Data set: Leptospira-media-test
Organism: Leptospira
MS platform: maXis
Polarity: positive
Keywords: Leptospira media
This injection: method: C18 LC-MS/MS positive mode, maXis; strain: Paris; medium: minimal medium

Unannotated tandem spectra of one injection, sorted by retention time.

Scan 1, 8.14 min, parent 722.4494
mz=722.4413 int=100
mz=720.9311 int=1
mz=720.4301 int=2
mz=719.9333 int=7
mz=719.4326 int=6
mz=635.4009 int=1
mz=577.2868 int=1
mz=525.2838 int=2
mz=481.2672 int=1
mz=463.2536 int=1
mz=437.2292 int=2
mz=419.2340 int=1
mz=393.2131 int=2
mz=375.2075 int=2
mz=349.1864 int=1
mz=331.1766 int=1
mz=313.2994 int=2
mz=312.2993 int=16
mz=311.2951 int=56
mz=305.1587 int=1
mz=287.1477 int=1
mz=283.1736 int=1
mz=269.1383 int=1
mz=261.1324 int=1
mz=243.1235 int=1
mz=239.1488 int=1
mz=199.0966 int=2
mz=195.1208 int=1
mz=181.0853 int=1
mz=177.1111 int=2
mz=175.0974 int=1
mz=133.0859 int=8
mz=123.1205 int=1
mz=89.0601 int=4
mz=87.0455 int=1

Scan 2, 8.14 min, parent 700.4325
mz=700.4286 int=100
mz=698.4232 int=4
mz=697.9201 int=6
mz=697.4234 int=8
mz=481.2632 int=2
mz=437.2456 int=2
mz=419.2284 int=2
mz=375.1978 int=1
mz=331.1740 int=1
mz=313.3071 int=2
mz=312.2992 int=13
mz=311.2951 int=57
mz=287.1478 int=2
mz=283.1723 int=1
mz=277.0967 int=1
mz=267.2719 int=1
mz=243.1255 int=1
mz=199.0964 int=2
mz=177.1124 int=4
mz=175.0986 int=2
mz=137.0605 int=1
mz=133.0864 int=6
mz=109.1038 int=1
mz=90.0601 int=1
mz=89.0607 int=3
mz=81.0664 int=1

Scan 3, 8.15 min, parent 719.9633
mz=717.4733 int=13
mz=656.4049 int=2
mz=634.4002 int=2
mz=527.3969 int=2
mz=483.3628 int=2
mz=481.2578 int=1
mz=437.2304 int=2
mz=393.2095 int=2
mz=375.2070 int=2
mz=349.1858 int=1
mz=331.1761 int=3
mz=321.1271 int=1
mz=313.3082 int=2
mz=312.2989 int=21
mz=311.2950 int=100
mz=309.2769 int=1
mz=305.1538 int=2
mz=287.1469 int=4
mz=243.1241 int=3
mz=221.1373 int=2
mz=199.0964 int=2
mz=195.1228 int=2
mz=184.0758 int=2
mz=177.1111 int=5
mz=175.0972 int=2
mz=157.0852 int=1
mz=155.0721 int=2
mz=137.0611 int=1
mz=133.0869 int=11
mz=111.0441 int=1
mz=109.1015 int=2
mz=89.0612 int=3

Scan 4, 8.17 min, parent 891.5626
mz=891.5657 int=100
mz=890.0452 int=1
mz=855.5415 int=1
mz=854.5123 int=1
mz=833.0104 int=1
mz=832.4999 int=1
mz=811.4980 int=1
mz=811.0012 int=1
mz=810.4891 int=1
mz=788.4789 int=1
mz=767.4764 int=1
mz=766.9658 int=1
mz=766.4635 int=1
mz=744.4559 int=1
mz=722.4352 int=1
mz=311.2925 int=1
mz=284.2699 int=2
mz=283.2626 int=2
mz=133.0892 int=1

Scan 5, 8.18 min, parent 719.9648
mz=717.4713 int=7
mz=716.4667 int=2
mz=634.3901 int=1
mz=527.3857 int=2
mz=525.2997 int=1
mz=481.2617 int=4
mz=437.2361 int=2
mz=419.2288 int=2
mz=394.2172 int=1
mz=393.2073 int=3
mz=375.2022 int=3
mz=349.1841 int=2
mz=331.1748 int=3
mz=313.3033 int=2
mz=312.3000 int=22
mz=311.2946 int=100
mz=287.1474 int=3
mz=283.1793 int=2
mz=243.1188 int=3
mz=239.1438 int=2
mz=199.0963 int=2
mz=195.1246 int=2
mz=184.0739 int=2
mz=177.1135 int=9
mz=175.0963 int=2
mz=155.0655 int=1
mz=139.0747 int=2
mz=137.0593 int=2
mz=133.0854 int=12
mz=131.0708 int=2
mz=95.0461 int=2
mz=89.0603 int=9
mz=87.0445 int=1

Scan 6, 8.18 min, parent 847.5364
mz=847.5380 int=100
mz=845.5131 int=1
mz=811.4955 int=1
mz=810.9965 int=1
mz=810.4961 int=1
mz=788.9865 int=1
mz=788.4862 int=1
mz=767.9757 int=1
mz=767.4678 int=1
mz=766.9694 int=1
mz=766.4592 int=1
mz=723.4429 int=1
mz=722.9432 int=1
mz=722.4383 int=1
mz=312.2943 int=1
mz=311.2940 int=3
mz=284.2697 int=2
mz=283.2644 int=3
mz=133.0883 int=1
mz=89.0631 int=1

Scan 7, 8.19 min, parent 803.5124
mz=803.5121 int=100
mz=801.4814 int=1
mz=766.9819 int=1
mz=766.4713 int=2
mz=760.4211 int=1
mz=745.4666 int=1
mz=744.9586 int=1
mz=744.4550 int=2
mz=722.9523 int=1
mz=722.4354 int=1
mz=597.2985 int=1
mz=312.2980 int=2
mz=311.2945 int=6
mz=284.2660 int=2
mz=283.2623 int=1
mz=133.0855 int=1

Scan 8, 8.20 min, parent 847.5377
mz=847.5375 int=100
mz=846.0247 int=1
mz=845.5172 int=1
mz=845.4435 int=1
mz=811.4948 int=1
mz=811.0043 int=1
mz=810.4910 int=1
mz=788.9745 int=1
mz=788.4909 int=1
mz=767.4641 int=1
mz=766.9731 int=1
mz=766.4668 int=2
mz=722.9370 int=1
mz=722.4305 int=1
mz=700.9345 int=1
mz=311.2941 int=3
mz=284.2689 int=2
mz=283.2657 int=4
mz=177.1162 int=1
mz=133.0886 int=1

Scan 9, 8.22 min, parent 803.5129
mz=803.5123 int=100
mz=801.9891 int=1
mz=801.4784 int=1
mz=784.4271 int=1
mz=781.9494 int=1
mz=766.9738 int=2
mz=766.4604 int=1
mz=745.4531 int=1
mz=744.9569 int=2
mz=744.4551 int=3
mz=722.9442 int=2
mz=722.4329 int=2
mz=700.9323 int=1
mz=700.4338 int=1
mz=678.9229 int=1
mz=656.3992 int=1
mz=597.2977 int=1
mz=312.2966 int=2
mz=311.2971 int=4
mz=284.2679 int=2
mz=283.2634 int=3

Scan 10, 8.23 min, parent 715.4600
mz=715.4595 int=100
mz=712.4563 int=1
mz=678.8994 int=1
mz=678.4189 int=2
mz=656.8998 int=2
mz=656.3990 int=2
mz=312.2975 int=4
mz=311.2936 int=10
mz=184.0705 int=1
mz=133.0912 int=1

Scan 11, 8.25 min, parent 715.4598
mz=715.4594 int=100
mz=713.4138 int=1
mz=695.3741 int=1
mz=678.9191 int=2
mz=678.4171 int=1
mz=656.8978 int=1
mz=656.4020 int=3
mz=312.2986 int=3
mz=311.2941 int=12
mz=184.0752 int=1
mz=133.0881 int=1

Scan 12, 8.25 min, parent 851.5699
mz=851.5695 int=100
mz=849.5453 int=2
mz=848.5338 int=3
mz=847.5392 int=1
mz=766.9681 int=1
mz=766.4594 int=1
mz=678.4193 int=1
mz=284.2643 int=2
mz=283.2662 int=4
mz=133.0858 int=1

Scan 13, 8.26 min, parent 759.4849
mz=759.4857 int=100
mz=740.3975 int=2
mz=722.9464 int=4
mz=722.4418 int=2
mz=700.9293 int=4
mz=700.4282 int=5
mz=678.9130 int=2
mz=678.4186 int=4
mz=312.2989 int=3
mz=311.2927 int=9
mz=284.2667 int=7
mz=283.2636 int=28
mz=133.0844 int=2
mz=89.0595 int=2

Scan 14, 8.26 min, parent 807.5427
mz=807.5436 int=100
mz=805.5284 int=3
mz=804.5190 int=2
mz=722.9403 int=1
mz=722.4434 int=1
mz=700.4253 int=1
mz=312.2986 int=1
mz=311.2983 int=2
mz=284.2678 int=2
mz=283.2643 int=2

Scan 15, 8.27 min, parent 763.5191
mz=763.5175 int=100
mz=761.4973 int=5
mz=760.4916 int=3
mz=759.4837 int=1
mz=700.4239 int=1
mz=678.9122 int=1
mz=678.4161 int=1
mz=656.4027 int=1
mz=312.3051 int=1
mz=311.2946 int=4
mz=284.2672 int=2
mz=283.2637 int=2
mz=133.0856 int=1
mz=89.0600 int=1

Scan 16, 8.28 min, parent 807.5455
mz=807.5444 int=100
mz=805.5256 int=1
mz=804.5165 int=2
mz=804.4550 int=1
mz=803.5048 int=1
mz=722.9418 int=1
mz=722.4272 int=1
mz=312.2945 int=1
mz=311.3004 int=1
mz=284.2638 int=2
mz=283.2645 int=2

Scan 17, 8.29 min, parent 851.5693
mz=851.5709 int=100
mz=849.5525 int=11
mz=848.5435 int=15
mz=847.5368 int=8
mz=311.2898 int=2
mz=309.2822 int=13
mz=283.2635 int=6

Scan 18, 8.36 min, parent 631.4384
mz=631.4402 int=100
mz=629.4240 int=12
mz=629.3407 int=1
mz=311.2952 int=5
mz=284.2672 int=1
mz=283.2640 int=1
mz=133.0844 int=1

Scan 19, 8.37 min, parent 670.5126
mz=668.4047 int=6
mz=667.3989 int=6
mz=622.0230 int=11
mz=311.2971 int=12
mz=285.2692 int=9
mz=284.2678 int=23
mz=283.2625 int=100
mz=133.0894 int=7

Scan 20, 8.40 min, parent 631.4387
mz=631.4380 int=100
mz=629.4254 int=34
mz=628.3992 int=3
mz=331.2156 int=9
mz=313.2056 int=4
mz=311.2978 int=4

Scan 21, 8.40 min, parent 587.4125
mz=587.4127 int=100
mz=585.3958 int=24
mz=558.0163 int=5
mz=312.2982 int=3

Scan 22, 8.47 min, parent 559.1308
mz=559.1320 int=100
mz=557.4010 int=3
mz=373.0941 int=4
mz=358.0665 int=3
mz=357.0675 int=8
mz=356.0736 int=2
mz=355.0721 int=6
mz=301.0611 int=5
mz=300.0615 int=4
mz=299.0614 int=4
mz=287.0126 int=4
mz=286.0121 int=3
mz=285.0153 int=3
mz=227.0363 int=3
mz=225.0614 int=8
mz=224.0651 int=4
mz=223.0648 int=6

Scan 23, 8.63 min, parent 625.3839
mz=625.3860 int=3
mz=623.0316 int=25
mz=622.0283 int=100
mz=558.0168 int=3
mz=541.0072 int=2
mz=540.0078 int=12
mz=478.9912 int=1
mz=477.9900 int=5
mz=475.9911 int=3
mz=455.9874 int=2
mz=415.9734 int=2
mz=413.9784 int=2
mz=393.9703 int=3
mz=351.9599 int=1
mz=331.9547 int=2

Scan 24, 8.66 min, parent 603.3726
mz=603.3712 int=100
mz=601.4248 int=10
mz=312.3008 int=7
mz=311.2957 int=17
mz=85.1012 int=3

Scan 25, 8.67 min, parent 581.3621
mz=581.3578 int=100
mz=579.3496 int=4
mz=423.3419 int=2
mz=312.2951 int=7
mz=311.2943 int=17

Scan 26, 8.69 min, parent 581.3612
mz=581.3591 int=100
mz=579.3496 int=3
mz=312.3012 int=4
mz=311.2957 int=23
mz=167.0559 int=4
mz=149.0441 int=5

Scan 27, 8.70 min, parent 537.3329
mz=537.3325 int=100
mz=535.3213 int=2
mz=312.2967 int=7
mz=311.2959 int=31
mz=133.0822 int=2

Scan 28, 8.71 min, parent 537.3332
mz=537.3319 int=100
mz=535.3263 int=1
mz=534.8254 int=1
mz=419.2334 int=1
mz=312.3013 int=5
mz=311.2941 int=21
mz=282.2762 int=3
mz=133.0851 int=2

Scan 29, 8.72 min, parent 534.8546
mz=312.3013 int=27
mz=311.2938 int=100

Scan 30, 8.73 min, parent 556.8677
mz=553.8445 int=15
mz=377.2148 int=16
mz=312.2987 int=33
mz=311.2955 int=100

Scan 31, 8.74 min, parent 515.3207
mz=515.3184 int=100
mz=513.3784 int=11
mz=312.3018 int=14
mz=311.2959 int=43
mz=133.0862 int=6

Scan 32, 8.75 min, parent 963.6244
mz=963.6216 int=100
mz=313.2997 int=1
mz=312.3013 int=2
mz=311.2945 int=4

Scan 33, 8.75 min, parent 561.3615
mz=561.3604 int=100
mz=559.8467 int=7
mz=559.3469 int=18
mz=311.2964 int=23

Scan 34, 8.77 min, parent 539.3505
mz=539.3481 int=100
mz=537.8415 int=11
mz=537.3344 int=14
mz=312.2984 int=5
mz=311.2972 int=29

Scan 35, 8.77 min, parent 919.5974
mz=919.5957 int=100
mz=312.2983 int=2
mz=311.2940 int=3

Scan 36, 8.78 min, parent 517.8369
mz=517.8375 int=100
mz=515.8206 int=30
mz=515.3241 int=31
mz=312.3007 int=16
mz=311.2947 int=44

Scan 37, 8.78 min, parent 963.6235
mz=963.6232 int=100
mz=875.5655 int=1
mz=313.3023 int=1
mz=312.2973 int=7
mz=311.2956 int=19
mz=177.1129 int=2
mz=133.0846 int=3
mz=89.0595 int=2

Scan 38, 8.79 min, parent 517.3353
mz=517.3353 int=100
mz=515.8196 int=4
mz=515.3193 int=10
mz=312.2939 int=5
mz=311.2969 int=25

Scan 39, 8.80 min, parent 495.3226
mz=495.3215 int=100
mz=493.8050 int=8
mz=493.3016 int=21
mz=312.3013 int=12
mz=311.2969 int=43

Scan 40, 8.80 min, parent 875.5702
mz=875.5685 int=100
mz=312.2983 int=2
mz=311.2933 int=3
